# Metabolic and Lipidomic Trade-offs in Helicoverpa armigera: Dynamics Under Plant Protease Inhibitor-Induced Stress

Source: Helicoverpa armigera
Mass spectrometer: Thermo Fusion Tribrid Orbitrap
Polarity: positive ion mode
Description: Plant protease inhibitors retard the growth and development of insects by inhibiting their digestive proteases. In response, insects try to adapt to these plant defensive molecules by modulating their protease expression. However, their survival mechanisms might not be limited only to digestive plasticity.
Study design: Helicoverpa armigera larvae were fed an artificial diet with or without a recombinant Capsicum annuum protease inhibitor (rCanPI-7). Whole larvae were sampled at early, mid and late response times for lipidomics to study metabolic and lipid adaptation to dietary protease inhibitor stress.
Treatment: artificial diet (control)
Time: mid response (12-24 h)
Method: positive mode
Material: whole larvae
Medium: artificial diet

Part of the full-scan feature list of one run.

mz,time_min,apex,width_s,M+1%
567.4583,8.49,5.2e4,65,-
876.7957,8.49,4.9e4,15,-
352.8952,8.49,4.7e4,48,-
779.5007,8.49,4.5e4,13,-
1059.4475,8.49,4.5e4,37,-
506.4511,8.52,1.1e6,11,29
681.5372,8.52,1.0e6,28,47
790.5547,8.52,6.3e5,13,50
633.5051,8.52,5.6e5,20,44
664.5301,8.52,3.8e5,11,23
647.4958,8.52,2.7e5,13,42
664.5114,8.52,1.5e5,17,42
696.5731,8.52,1.3e5,13,-
384.3811,8.52,1.2e5,15,-
714.5475,8.52,8.8e4,13,-
741.4855,8.52,7.9e4,9,-
566.4147,8.52,6.8e4,11,-
634.4839,8.52,6.4e4,13,-
636.5153,8.52,6.4e4,20,-
874.7803,8.52,6.2e4,17,-
598.5000,8.52,5.9e4,22,-
992.7340,8.52,5.6e4,15,-
992.4639,8.52,5.4e4,50,-
541.3835,8.52,5.3e4,13,-
602.4954,8.52,4.4e4,15,-
811.5424,8.52,4.4e4,26,-
407.3649,8.52,4.4e4,9,-
619.4507,8.52,4.4e4,9,-
312.3240,8.55,1.9e5,17,-
928.5339,8.55,1.3e5,29,-
688.4873,8.55,8.6e4,22,-
949.5070,8.55,5.3e4,37,-
774.5602,8.58,8.9e5,24,49
697.6540,8.58,8.3e5,9,43
321.3130,8.58,2.7e5,13,-
526.4074,8.58,6.2e4,7,-
778.5545,8.58,6.0e4,17,-
405.3698,8.58,5.5e4,35,-
517.3839,8.58,5.4e4,13,-
816.5701,8.61,1.1e6,20,54
